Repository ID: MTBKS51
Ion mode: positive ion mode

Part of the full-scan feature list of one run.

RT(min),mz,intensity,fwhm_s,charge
16.20,638.658,7.3e1,14,-
16.20,511.408,6.8e1,6,-
16.20,429.327,6.3e1,3,-
16.20,409.358,6.1e1,31,-
16.20,368.313,5.2e1,15,-
16.20,645.628,4.1e1,5,-
16.21,379.308,1.1e2,14,-
16.21,478.428,9.7e1,15,-
16.21,465.409,9.5e1,2,-
16.21,610.627,8.8e1,12,-
16.21,517.449,8.2e1,9,-
16.21,411.364,8.1e1,9,-
16.21,642.577,8.0e1,5,-
16.21,455.387,7.6e1,4,-
16.21,491.434,7.5e1,8,-
16.21,421.349,7.4e1,4,-
16.21,394.347,7.3e1,16,-
16.21,448.381,6.4e1,5,-
16.21,483.391,6.2e1,5,-
16.21,651.664,4.5e1,11,-
16.21,412.380,4.2e1,5,-
16.21,692.706,4.1e1,3,-
16.22,468.395,1.2e2,8,-
16.22,527.441,1.1e2,15,-
16.22,582.589,1.1e2,3,-
16.22,636.651,9.2e1,7,-
16.22,291.255,6.1e1,33,-
16.22,409.365,5.6e1,5,-
16.22,434.372,5.4e1,6,-
16.22,251.194,4.9e1,6,-
16.22,460.390,4.8e1,3,-
16.22,542.568,4.6e1,7,-
16.22,398.375,4.3e1,8,-
16.23,608.603,1.2e2,6,-
16.23,423.358,1.1e2,40,-
16.23,357.265,9.6e1,12,-
16.23,463.396,9.3e1,26,-
16.23,473.380,7.8e1,4,-
16.23,461.384,7.6e1,20,-
16.23,377.301,7.1e1,5,-
16.23,672.531,5.4e1,5,-
16.23,631.495,5.0e1,5,-
16.24,529.433,1.3e2,18,-
16.24,508.481,1.3e2,14,-
16.24,630.586,1.1e2,8,-
16.24,648.648,9.5e1,5,-
16.24,449.387,8.5e1,10,-
16.24,593.572,8.1e1,6,-
16.24,537.509,7.8e1,4,-
16.24,367.310,5.9e1,10,-
16.24,609.624,5.4e1,3,-
16.24,420.356,5.0e1,9,-
16.24,483.469,4.7e1,6,-
16.24,623.642,4.4e1,5,-
16.24,610.513,4.3e1,5,-
16.24,536.185,4.1e1,5,-
16.24,521.479,1.0e2,27,-
16.24,544.478,8.9e1,11,-
16.24,684.605,8.5e1,6,-
16.24,399.309,7.3e1,7,-
16.24,268.230,5.6e1,5,-
16.24,365.289,5.6e1,6,-
16.24,456.447,5.4e1,11,-
16.24,436.261,4.8e1,5,-
16.24,497.494,4.3e1,5,-
16.24,349.290,4.1e1,5,-
16.25,485.392,1.2e2,17,-
16.25,632.616,9.3e1,9,-
16.25,436.385,8.1e1,15,-
16.25,554.457,6.0e1,5,-
16.25,596.521,5.6e1,4,-
16.25,470.462,5.1e1,5,-
16.25,500.410,5.0e1,3,-
16.25,631.605,4.6e1,5,-
16.25,758.592,3.9e1,8,-
16.26,554.563,1.3e2,13,-
16.26,602.559,1.2e2,7,-
16.26,506.465,1.1e2,6,-
16.26,545.470,7.5e1,4,-
16.26,662.668,6.3e1,7,-
16.26,671.584,5.7e1,5,-
16.27,628.549,1.2e2,9,-
16.27,634.625,1.2e2,5,-
16.27,543.450,9.0e1,8,-
16.27,582.598,8.9e1,3,-
16.27,503.426,8.9e1,9,-
16.27,587.489,8.4e1,4,-
16.27,408.365,8.1e1,18,-
16.27,439.394,8.1e1,12,-
16.27,619.470,7.3e1,10,-
16.27,433.354,6.4e1,3,-
16.27,575.541,6.0e1,5,-
16.27,649.646,5.6e1,5,-
16.27,511.503,5.5e1,6,-
16.27,675.535,4.4e1,5,-
16.28,473.371,8.8e1,3,-
16.28,557.460,8.5e1,10,-
16.28,515.431,7.2e1,7,-
16.28,457.349,5.6e1,8,-
16.28,635.452,5.1e1,7,-
16.28,533.370,5.0e1,6,-
16.28,581.483,4.8e1,5,-
16.28,223.990,4.7e1,23,-
16.28,683.588,3.8e1,5,-
16.29,618.592,1.1e2,6,-
16.29,642.217,1.1e2,4,-
16.29,636.643,8.3e1,4,-
16.29,273.170,8.0e1,10,-
16.29,568.473,7.4e1,7,-
16.29,467.434,7.3e1,4,-
16.29,567.572,7.0e1,4,-
16.29,676.678,6.9e1,13,-
16.29,502.424,6.1e1,5,-
16.29,393.317,5.1e1,11,-
16.29,633.172,3.9e1,4,-
16.29,597.618,3.9e1,5,-
16.29,675.669,3.8e1,7,-
16.30,480.440,1.1e2,8,-
16.30,437.380,8.4e1,14,-
16.30,585.485,6.9e1,8,-
16.30,644.617,6.6e1,9,-
16.30,631.205,6.4e1,4,-
16.30,412.388,6.1e1,5,-
16.30,664.667,5.9e1,5,-
16.30,698.619,5.6e1,8,-
16.30,678.261,3.9e1,5,-
16.30,611.195,3.8e1,18,-
16.30,556.464,1.2e2,5,-
16.30,451.393,8.8e1,15,-
16.30,662.651,7.5e1,5,-
16.30,397.345,7.1e1,6,-
16.30,498.508,6.4e1,5,-
16.30,371.105,6.2e1,4,-
16.30,186.983,5.7e1,19,-
16.30,484.489,5.2e1,3,-
16.30,653.525,4.6e1,3,-
16.30,663.472,4.2e1,7,-
16.31,335.282,1.3e2,55,-
16.31,501.413,8.8e1,7,-
16.31,596.614,8.8e1,9,-
16.31,505.444,8.4e1,8,-
16.31,630.600,8.2e1,7,-
16.31,475.399,7.8e1,6,-
16.31,481.448,7.8e1,8,-
16.31,581.587,6.7e1,7,-
16.31,426.402,6.4e1,11,-
16.31,469.443,6.3e1,4,-
16.31,143.961,5.2e1,18,-
16.31,458.371,5.0e1,8,-
16.31,363.296,4.7e1,5,-
16.31,338.347,4.3e1,15,-
16.32,648.652,1.0e2,9,-
16.32,478.435,9.5e1,6,-
16.32,563.519,8.1e1,7,-
16.32,555.448,5.9e1,6,-
16.32,474.403,5.8e1,3,-
16.32,353.295,4.8e1,6,-
16.32,583.609,4.5e1,6,-
16.32,747.573,4.4e1,9,-
16.33,594.601,1.3e2,4,-
16.33,568.582,1.3e2,47,-
16.33,697.449,1.1e2,5,1
16.33,527.434,9.7e1,13,-
16.33,492.454,8.6e1,5,-
16.33,495.456,7.4e1,10,-
16.33,535.512,6.2e1,5,-
16.33,472.387,3.8e1,3,-
16.34,588.547,1.1e2,3,-
16.34,616.590,7.4e1,5,-
16.34,515.425,7.0e1,4,-
16.34,621.276,5.3e1,5,-
16.34,678.272,3.9e1,6,-
16.35,638.282,7.1e1,5,-
16.35,638.664,6.8e1,3,-
16.35,420.361,5.5e1,13,-
16.35,612.196,4.4e1,3,-
16.35,506.468,9.3e1,11,-
16.35,964.733,8.8e1,6,1
16.35,623.289,8.7e1,4,-
16.35,671.277,7.3e1,3,-
16.35,411.369,6.9e1,4,-
16.35,622.283,6.8e1,4,-
16.35,673.291,6.6e1,4,-
16.35,661.225,6.3e1,5,-
16.35,354.293,6.2e1,20,-
16.35,434.372,6.0e1,5,-
16.35,652.679,5.1e1,12,-
16.35,934.714,5.1e1,7,-
16.35,355.300,4.7e1,5,-
16.35,654.275,4.5e1,2,-
16.36,645.259,6.0e1,3,-
16.36,663.234,5.3e1,3,-
16.36,714.582,4.7e1,4,-
16.36,630.473,4.1e1,6,-
16.36,666.700,3.8e1,8,-
16.37,605.590,6.7e1,9,-
16.37,969.679,6.1e1,8,-
16.37,660.505,5.8e1,11,-
16.37,460.385,5.3e1,6,-
16.37,978.738,4.3e1,5,-
